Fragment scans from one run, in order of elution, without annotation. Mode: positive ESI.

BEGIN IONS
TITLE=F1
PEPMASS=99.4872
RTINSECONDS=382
78.972 87
87.980 197
96.984 999
97.982 356
END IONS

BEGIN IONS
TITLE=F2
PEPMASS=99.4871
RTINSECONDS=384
74.920 58
78.982 81
85.919 72
87.983 220
87.999 116
88.977 99
96.985 999
97.983 546
END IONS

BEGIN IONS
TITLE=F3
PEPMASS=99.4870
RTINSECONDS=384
87.984 415
96.959 48
96.985 999
97.983 268
END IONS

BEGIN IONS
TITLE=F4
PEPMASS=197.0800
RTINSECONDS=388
98.035 139
100.050 73
127.060 109
128.046 87
139.050 49
143.949 54
152.071 60
153.050 71
154.027 54
154.922 49
155.042 54
179.867 54
181.092 73
197.078 999
END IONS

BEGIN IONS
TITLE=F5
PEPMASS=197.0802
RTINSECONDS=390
84.030 87
124.082 186
141.110 59
154.035 158
169.093 171
171.058 99
172.945 78
173.024 81
197.082 999
END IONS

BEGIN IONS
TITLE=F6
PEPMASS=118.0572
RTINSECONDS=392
76.914 87
90.920 44
92.925 46
94.920 155
96.987 55
100.016 39
112.910 68
113.999 50
118.058 999
END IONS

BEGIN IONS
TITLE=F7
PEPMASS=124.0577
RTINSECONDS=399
74.921 11
80.039 16
83.040 17
104.032 21
106.048 93
108.986 18
115.053 24
124.058 999
END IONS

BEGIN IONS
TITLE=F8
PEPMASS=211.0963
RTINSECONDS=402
85.024 44
86.077 288
87.083 41
98.083 57
114.063 54
127.064 49
138.095 62
151.045 74
154.039 49
154.904 59
155.044 54
168.038 60
183.121 49
211.096 999
END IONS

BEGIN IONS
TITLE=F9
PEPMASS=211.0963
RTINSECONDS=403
86.080 124
98.036 42
114.057 25
123.052 35
131.057 28
138.098 29
150.032 62
151.065 42
168.020 24
168.036 38
183.108 108
184.106 33
188.890 22
211.096 999
END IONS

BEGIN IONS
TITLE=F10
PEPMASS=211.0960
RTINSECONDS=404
86.075 69
94.039 30
98.038 67
133.071 25
136.049 22
137.040 25
154.045 49
155.048 25
166.085 21
170.146 28
183.085 28
183.104 102
192.064 28
211.096 999
END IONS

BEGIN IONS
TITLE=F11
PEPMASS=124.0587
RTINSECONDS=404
83.040 34
107.034 59
107.053 26
115.937 15
124.059 999
END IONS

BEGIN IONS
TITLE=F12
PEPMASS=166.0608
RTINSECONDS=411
80.932 63
83.040 78
107.035 60
109.040 48
120.055 55
124.059 934
125.043 125
126.047 38
141.980 93
148.057 63
166.062 999
END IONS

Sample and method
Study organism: Escherichia coli
MS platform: maXis 4G
Preparation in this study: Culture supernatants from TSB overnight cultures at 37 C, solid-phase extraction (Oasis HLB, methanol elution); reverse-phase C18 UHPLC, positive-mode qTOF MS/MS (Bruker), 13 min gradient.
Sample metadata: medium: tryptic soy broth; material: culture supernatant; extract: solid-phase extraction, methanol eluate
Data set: AMG Bloom Attack
